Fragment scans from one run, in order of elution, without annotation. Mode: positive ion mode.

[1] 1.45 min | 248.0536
107.0487:29 108.0524:11 118.0666:9 147.0155:11 165.0223:20 172.0265:5 173.0276:7 177.0102:5 180.9667:5 180.9938:10 181.0345:100 181.1564:5 182.0423:4 183.0162:6 183.0384:18 187.0119:5 188.0703:11 189.0776:4 190.0416:6 198.9911:5 199.0283:5 205.0218:6 222.0192:4 227.0229:9 227.2608:5 244.8969:6 245.0334:52 246.0321:12

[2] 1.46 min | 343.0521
108.0333:7 147.0126:29 163.0738:10 165.0209:30 177.9846:8 181.0155:11 183.0319:29 189.0259:7 190.9881:10 191.0054:8 194.0490:8 201.0425:12 205.0187:10 205.0398:7 209.0170:24 218.0256:8 219.0548:15 221.0312:11 226.9577:7 227.0175:17 235.2772:11 245.0312:100 259.0193:8 261.1048:9 263.0428:8 268.0757:8 270.0596:10 276.0377:10

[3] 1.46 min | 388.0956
107.0486:24 136.0607:7 149.1077:12 152.9877:8 183.0375:7 201.0441:21 203.0228:9 227.0170:10 233.0367:7 235.1018:15 237.0095:7 245.0363:62 246.0400:19 253.0118:7 255.0161:22 271.0895:8 298.9144:8 322.0732:8 325.1955:13 337.0813:8 343.0462:11 344.0547:9 347.1058:8 361.0251:21 361.0608:100 362.0598:20 365.0534:9 368.1401:8

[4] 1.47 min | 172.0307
80.9561:9 97.0999:7 107.0495:100 108.0529:10 116.0500:5 127.9809:8 131.9283:4 132.0026:17 144.0987:4 146.0568:5 149.9333:6 150.0156:20 154.0032:8 163.0080:6 165.0249:13 167.0305:6 168.0063:4 169.0152:4 169.0395:7 170.0328:9

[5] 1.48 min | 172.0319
107.0498:100 108.0511:5 122.0177:7 125.9854:5 128.0636:5 131.0097:5 131.9306:5 147.9877:5 149.0244:4 149.9800:5 150.0152:14 151.0313:6 154.9697:5 165.0202:7

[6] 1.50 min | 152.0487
95.1152:5 107.0501:100 123.0200:9 128.0224:14 130.0135:5 139.0519:9

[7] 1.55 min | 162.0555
107.0469:2 116.0513:10 117.0506:2 134.0558:5 135.0647:3 144.0455:18 145.0486:4 151.0251:3 162.0554:100

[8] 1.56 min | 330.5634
155.0146:5 162.0564:100 186.1447:5 190.0507:11 190.8724:5 191.0618:4 192.0168:6 192.0342:7 202.0183:23 208.0641:26 210.0429:7 219.9976:6 220.0277:7 228.0549:7 236.0237:5 238.0112:8 254.0333:8 256.0537:11 263.9968:5 264.0218:25 266.0070:5 282.0037:12 282.0316:39 283.0356:9 288.1749:5 294.0397:6 300.0438:6 311.9600:6

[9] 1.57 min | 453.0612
140.0672:12 145.0466:8 162.0558:17 192.0050:6 208.0609:13 210.0473:19 220.0310:6 229.0582:11 236.0177:7 238.0446:25 247.0102:11 256.0508:21 264.0244:10 265.0304:12 268.0488:11 273.0298:8 282.0297:100 283.0345:12 300.0469:13 301.9756:9 306.9853:8 328.9853:11 359.0463:7 370.0488:9 409.4613:9 435.1230:6 437.0408:8 453.0618:94

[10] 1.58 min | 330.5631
134.0625:32 144.0313:10 149.0570:11 150.0638:10 162.0560:100 163.0343:8 163.0575:14 174.0244:16 190.0229:14 190.0535:32 192.0385:9 200.0099:8 208.0614:47 210.0443:14 211.0493:8 220.0272:10 228.0589:9 230.0377:8 232.9567:9 236.0259:11 238.0361:27 256.0490:23 259.0200:9 264.0209:31 264.2178:10 282.0308:70 300.0454:39 303.1818:8

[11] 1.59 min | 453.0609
140.0637:13 157.9920:9 162.0588:15 163.0604:8 174.0290:9 189.0075:8 190.0525:8 192.0294:10 207.0167:8 208.0322:9 210.0456:10 229.7697:11 230.0495:9 238.0336:11 240.0114:9 254.0289:27 256.0481:27 264.0121:18 273.0229:28 282.0310:82 294.0359:10 352.4222:10 358.9730:9 359.0413:18 364.0330:10 391.9865:10 428.0511:12 453.0614:100

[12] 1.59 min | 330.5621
91.9843:9 114.8385:9 117.0590:8 134.0592:12 144.0464:19 149.0630:9 162.0299:9 162.0558:100 163.0524:8 173.9913:8 190.0205:11 190.0537:24 192.0389:13 208.0612:18 210.0450:8 217.1374:10 218.0229:15 220.0301:11 228.0531:15 230.0469:9 236.0285:15 245.9843:9 246.0071:9 254.0407:8 264.0158:33 282.0295:85 283.0377:8 300.0425:29

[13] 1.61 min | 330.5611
123.0606:7 149.0613:18 150.0644:5 162.0556:86 163.0592:16 190.0388:6 192.0370:7 202.0177:6 208.0628:27 210.0457:13 220.0309:6 228.0568:10 236.0376:22 238.0371:30 246.0171:9 254.0319:7 256.0512:13 257.0564:7 263.9794:9 264.0218:20 269.0883:5 282.0318:100 283.0417:12 287.0204:8 300.0383:15 310.0303:6 311.3012:6 318.8203:6

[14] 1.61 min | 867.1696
208.0529:9 218.0152:11 236.0222:15 238.0375:12 246.0053:10 256.0477:10 264.0231:19 265.0231:13 282.0276:54 283.0324:12 300.0345:12 453.0660:100 454.0582:25 471.0734:53 472.0756:13 494.0844:9 509.0261:14 543.9945:10 595.1458:9 596.0190:9 604.5381:11 629.5161:9 654.6417:9 660.1243:34 661.1174:18 662.1118:10 694.3254:10 770.4835:10

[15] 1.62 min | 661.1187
162.0566:18 190.0498:15 192.0276:8 202.0236:8 208.0601:16 215.0847:9 220.0307:9 246.0058:19 254.0381:8 256.0390:8 264.0165:8 282.0320:51 358.7651:8 453.0574:100 454.0565:23 455.0717:14 457.0401:14 458.0106:9 471.0707:30 471.9864:8 472.0270:16 472.1731:12 486.1120:9 493.0176:8 526.4515:8 530.6595:9 547.0752:9 555.9701:9

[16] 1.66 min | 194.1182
116.9755:8 135.0441:18 136.0514:12 141.9691:8 145.0468:5 146.0291:6 150.9393:4 151.9502:7 152.9718:10 162.0311:5 162.0548:6 169.9612:8 170.9741:16 172.9793:7 173.0210:8 182.9923:6 183.0298:5 188.9775:6 194.1196:100

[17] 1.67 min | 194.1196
135.0433:20 149.1111:8 155.0704:9 160.0340:7 161.0475:7 162.0130:9 170.0244:8 171.9658:6 173.0411:13 177.0829:7 194.1206:100

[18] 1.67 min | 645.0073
162.1004:67 163.0499:54 310.9519:92 324.9361:56 326.9847:72 376.9023:51 383.4405:69 403.9001:62 434.4113:54 442.3581:67 445.8416:59 447.2578:64 450.3699:62 457.9622:77 479.9609:59 482.8832:74 483.0492:90 488.0112:64 488.8977:62 493.6978:64 499.9551:56 500.4384:79 534.6402:87 538.8831:62 552.9802:54 580.0701:82 605.2484:67 607.0187:100

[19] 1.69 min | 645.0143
250.9350:31 258.0551:60 300.9998:51 331.9358:37 356.2188:43 363.0074:31 373.0251:47 380.0794:31 400.0798:30 415.7144:60 417.1432:31 441.3716:30 450.9824:57 453.8812:39 473.4864:33 487.0258:30 497.7857:31 499.1529:47 506.2829:30 509.7535:31 527.1072:33 534.8837:30 550.9044:31 561.1258:51 591.0361:33 610.3371:39 622.0209:31 645.0167:100

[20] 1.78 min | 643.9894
214.0097:49 233.0060:45 254.0448:47 279.1105:41 348.0793:53 353.9760:63 369.3689:55 387.8807:43 390.0034:47 406.9244:55 419.1938:73 425.8978:43 450.4330:61 472.9305:61 473.1501:41 476.9163:67 489.8795:41 492.5143:49 493.8107:65 509.8972:61 531.4277:47 556.4905:67 561.8776:100 565.5200:59 571.8989:53 622.1558:73 625.2965:43 640.9990:43

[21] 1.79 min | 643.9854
298.9996:87 307.8885:100 307.9735:58 311.9487:68 341.8518:63 352.4108:68 368.1442:50 368.7810:50 373.9263:74 383.0131:55 398.9233:55 405.9664:50 413.3929:53 442.0022:79 443.0649:58 446.4474:68 450.9661:71 459.1838:82 459.9666:84 473.7783:63 499.9560:87 515.3821:71 534.7458:76 537.8394:63 550.1962:50 556.4024:68 602.0286:100 636.1843:58

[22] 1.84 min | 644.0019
183.8941:60 185.0172:48 227.1081:58 246.0147:40 384.0068:48 390.4552:60 393.9738:46 439.9763:46 443.8758:79 466.2353:52 482.3163:100 487.5173:42 490.3221:42 499.1628:44 506.6026:69 507.1805:54 527.9939:44 528.1326:50 545.0869:50 546.4644:77 551.3176:44 551.5773:46 557.8188:54 560.4829:44 574.5265:42 596.9235:44 604.8798:44 621.9716:63

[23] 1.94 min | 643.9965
145.1047:71 179.0073:67 284.2013:54 335.8634:69 338.2127:44 352.9148:42 357.2368:44 369.8857:100 394.4826:44 399.4330:56 406.9035:44 430.0658:42 433.2790:83 449.3163:46 451.3334:50 461.3323:44 475.2260:48 483.7954:56 486.8126:58 488.5178:69 490.8799:67 518.8972:44 521.9221:79 524.7401:52 525.7271:58 579.0756:48 611.6915:54 641.0075:50

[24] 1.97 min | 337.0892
129.1042:32 133.0417:27 136.0080:30 143.0011:41 174.0251:32 190.9630:38 201.9392:29 203.2392:64 206.1219:53 211.1236:27 219.0213:32 237.0296:32 246.9198:36 255.1527:27 281.9355:35 296.9229:45 304.0030:35 306.9981:70 313.0543:35 317.8724:30 319.1999:100 321.0968:39 321.2172:36 329.0753:48 330.1872:67 331.2215:27 335.1208:36 335.2445:36

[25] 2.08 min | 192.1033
106.0652:5 121.0893:5 125.9652:4 134.0577:4 135.0444:10 137.0570:4 139.0076:7 149.0803:4 149.9686:5 150.0862:6 154.9638:5 162.9423:4 167.9780:4 177.0607:5 177.1051:4 181.0179:3 192.1041:100

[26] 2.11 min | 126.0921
81.0339:7 81.0614:5 81.0730:8 82.0667:6 84.9605:100 85.9630:5 102.9463:6 102.9705:28 102.9902:7 108.0473:7 110.9769:6 116.0043:9 120.9830:5 121.9855:5 126.0898:100

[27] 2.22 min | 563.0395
156.0120:5 271.0341:12 293.0144:100 294.0153:13 295.0070:5 311.0240:8

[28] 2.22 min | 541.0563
156.0128:41 157.0161:6 271.0327:100 272.0368:17 273.0398:10 279.1364:5 363.0116:5

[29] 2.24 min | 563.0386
156.0121:5 271.0354:14 293.0146:100 294.0186:14 295.0121:6

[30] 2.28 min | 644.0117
195.0093:11 195.1076:9 261.0344:7 272.9098:8 337.8747:9 338.1069:7 349.9062:8 361.2333:7 377.1522:10 383.8340:8 388.0206:7 389.2298:7 412.8788:8 418.4348:7 424.1339:10 439.9825:9 448.8779:8 450.0452:7 481.0912:14 487.7469:8 523.0019:7 529.5326:8 559.1578:11 598.0899:8 608.9940:8 622.0200:15 640.7699:10 644.0136:100

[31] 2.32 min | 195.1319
92.0521:6 103.0723:7 110.0616:22 120.0823:12 123.0703:7 124.0766:27 125.0836:60 126.0914:24 132.0838:13 133.0939:11 134.0989:6 135.0421:9 143.0712:7 146.0885:8 147.0940:10 150.0249:7 150.9904:10 152.0250:5 153.0676:5 159.0099:7 160.1155:12 166.0964:8 170.9566:8 176.0998:15 180.1011:6 190.9913:7 193.0969:28 195.1286:100

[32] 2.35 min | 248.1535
112.1099:7 119.0482:5 120.0576:5 128.0191:5 131.0496:8 155.1190:23 210.0707:6 211.0777:5 225.0910:100 226.0961:16 227.1431:4 229.2041:40 230.2028:6 240.1416:7 248.1541:83

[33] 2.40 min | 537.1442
140.0685:8 145.0502:8 205.0192:58 223.0287:47 225.0487:9 241.0395:100 242.0408:28 259.0565:9 260.0625:7 270.1120:9 283.0546:11 316.0258:8 320.0278:10 326.0663:8 348.6882:7 350.0152:10 360.0264:10 371.0834:46 372.0637:10 373.1780:9 389.0907:55 390.0932:24 391.0963:12 399.0555:9 407.5016:9 418.7102:10 451.9695:9 495.0075:9

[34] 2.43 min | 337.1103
86.0956:15 124.0736:8 124.9947:8 138.0944:23 149.0967:8 150.0575:16 152.1004:8 164.0688:8 167.1201:8 187.0383:14 196.0962:17 200.0843:15 207.0130:8 219.9788:11 227.1206:9 234.0462:8 241.0492:8 246.7699:12 251.0096:9 257.1189:10 259.0143:9 284.1434:8 307.7102:8 308.1546:9 314.1205:10 317.1748:9 330.9332:21 337.1074:100

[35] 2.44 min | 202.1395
81.9598:8 96.0786:14 111.0626:7 114.9745:7 124.9700:11 125.0865:15 126.0710:7 126.0901:26 129.0963:6 129.9401:6 139.0755:8 139.9880:9 140.0984:7 141.9544:6 144.9863:9 149.9909:7 150.1140:7 166.0828:7 169.1015:7 172.0219:6 178.9739:6 178.9970:7 184.1369:6 188.1176:9 193.0421:15 195.1163:17 198.0518:7 202.1411:100

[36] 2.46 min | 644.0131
218.0729:9 239.9518:5 270.9901:7 292.1772:6 313.9511:9 318.1251:6 323.8494:7 341.8466:6 345.9760:5 347.1153:12 372.3675:7 375.2570:6 404.0381:7 493.0693:6 507.7277:8 525.2299:7 533.9691:9 536.1213:7 537.1188:6 538.7951:7 539.0955:6 554.5660:7 568.6374:6 570.3034:6 596.6983:6 640.9636:8 642.3012:10 644.0127:100

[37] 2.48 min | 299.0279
84.9596:14 92.0510:9 93.0366:11 101.0555:10 116.0265:8 120.0444:24 125.0203:8 136.0404:9 148.0497:30 157.0643:10 162.0915:12 172.9628:10 184.0038:69 185.0098:8 191.0406:9 200.1157:8 205.0875:8 234.0491:9 237.1229:11 245.1761:10 250.9461:8 256.1338:11 257.2511:9 263.2406:10 263.9325:10 266.1503:14 280.1315:10 299.0321:100

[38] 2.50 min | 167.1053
84.9589:91 89.0640:5 102.9705:25 120.0792:4 120.9800:8 125.0830:4 125.9877:32 126.9712:4 128.9898:4 143.9974:37 149.9807:4 152.9969:6 155.0343:4 157.9296:4 162.0099:31 167.1049:100

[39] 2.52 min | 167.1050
84.9589:62 102.9709:12 123.0819:6 125.9867:18 143.9967:17 145.0004:12 152.9978:12 162.0083:8 167.1044:100

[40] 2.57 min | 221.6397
104.1437:5 107.0486:100 108.0542:12 109.1035:5 121.0635:8 139.0882:4 147.1173:5 147.1680:5 161.1080:4 183.1189:5 199.9964:4 206.1178:50 207.1248:5

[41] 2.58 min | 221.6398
100.0761:7 107.0488:100 108.0548:7 206.1166:43 207.1212:4

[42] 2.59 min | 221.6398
107.0490:100 109.0525:6 121.0632:9 138.0910:5 199.0677:12 206.1208:30 207.1228:5

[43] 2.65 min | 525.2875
130.0561:7 137.1059:7 155.1038:6 186.1270:10 216.0955:9 229.0655:9 229.1182:8 291.1713:7 293.0252:6 293.9583:7 299.8216:8 302.9764:12 343.9995:9 346.2143:8 349.1537:6 373.2437:10 380.4044:9 397.0867:7 422.0897:7 424.9154:9 437.0270:6 462.1070:11 478.2413:12 493.2831:8 509.2725:10 514.7524:7 522.2812:7 525.2938:100

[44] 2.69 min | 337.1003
86.0808:22 86.0954:20 124.0813:18 134.9994:32 148.9882:26 164.1175:23 185.0141:21 185.9370:19 186.1047:21 190.0914:39 191.1481:26 204.1242:36 205.0991:100 215.0506:21 229.1243:20 256.1003:22 257.0317:21 257.0790:26 266.1390:19 284.0551:26 290.8805:19 291.0720:19 296.1176:23 315.0355:21 317.1438:32 318.1578:23 331.1060:23 333.0915:24

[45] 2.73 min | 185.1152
84.9588:7 102.0932:9 111.1102:6 114.9717:7 117.0738:7 117.9807:13 118.9440:7 119.9739:6 125.9844:7 144.9938:12 145.0598:10 153.1026:8 155.9743:11 161.9773:10 163.1168:12 163.9688:10 180.0177:8 181.0126:5 181.9262:7 181.9495:10 185.1157:100

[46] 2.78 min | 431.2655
112.0699:5 121.0922:3 142.0962:3 148.0749:4 166.0894:6 180.1012:5 193.0954:8 195.1120:4 196.1194:4 206.0914:4 207.1122:8 221.1250:12 246.1102:5 248.1569:3 257.1613:4 262.1902:4 288.9647:3 290.1080:3 306.1890:5 307.1920:43 308.1708:4 308.1986:5 317.2130:4 332.8962:3 353.1866:3 377.7248:3 429.2622:3 431.2648:100

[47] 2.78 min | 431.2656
112.0760:2 132.0771:2 134.0928:3 139.1147:2 150.1143:2 151.1174:2 159.0950:2 167.0931:2 180.1008:6 183.1482:2 195.1134:4 207.1143:3 221.1307:4 237.1322:2 247.1417:3 248.1542:4 250.7273:2 257.1422:2 266.0831:2 267.9058:2 306.1828:2 307.1915:25 308.1915:6 378.6523:2 387.6584:2 429.1960:2 429.2523:3 431.2657:100

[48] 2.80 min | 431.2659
112.0764:2 166.0845:2 177.1379:2 180.0993:5 193.1008:4 195.1127:7 203.1585:2 207.1111:2 221.1300:3 222.1391:2 229.1520:2 247.1430:2 248.1493:2 262.1898:2 304.1205:2 306.1842:2 307.1374:2 307.1891:37 308.1938:6 429.2097:2 429.2517:4 431.2658:100

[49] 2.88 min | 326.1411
89.1036:21 98.1092:36 124.0772:64 132.0427:83 136.0735:26 146.0460:26 161.1030:39 164.0711:100 166.0805:25 174.0278:21 177.1657:23 182.0838:22 184.0937:41 201.0576:23 205.0728:35 206.0821:27 240.8935:35 246.0689:38 247.0833:23 255.0795:30 256.0504:72 259.0623:24 260.2481:31 282.9718:26 283.2253:30 293.2155:25 297.0898:28 299.1024:23

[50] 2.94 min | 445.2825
142.0269:5 158.0829:4 163.1295:5 193.1036:6 194.0989:4 195.1138:5 205.0975:5 275.1963:5 289.1591:5 300.1645:5 303.1643:8 312.7405:4 319.0678:5 320.2044:5 321.2047:37 322.2053:14 328.0236:4 333.0425:4 349.9121:4 357.2610:4 390.9041:6 411.1836:5 428.5009:6 429.8254:4 431.0415:8 443.1087:7 443.2573:6 445.2823:100

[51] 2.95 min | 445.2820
140.0667:5 149.1118:4 158.0590:4 163.1288:5 166.0886:8 172.0175:6 173.1086:4 189.1391:4 191.1228:4 193.1035:5 221.1238:5 229.0510:5 245.1714:4 247.1494:6 248.1567:8 282.9407:4 292.1148:4 293.0489:6 299.9732:4 301.1039:4 320.9836:4 321.1541:4 321.2087:46 322.2090:14 413.1223:5 419.1103:4 424.2003:5 445.2835:100

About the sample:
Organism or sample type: Homo sapiens
Acquired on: impact
Extract: ethanol-water (9:1)
Method: C18 reverse phase, ESI positive, Maxis Impact HD
Material: feces
Time: day 24
Clinical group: healthy
Dataset: Malawi Legume Study
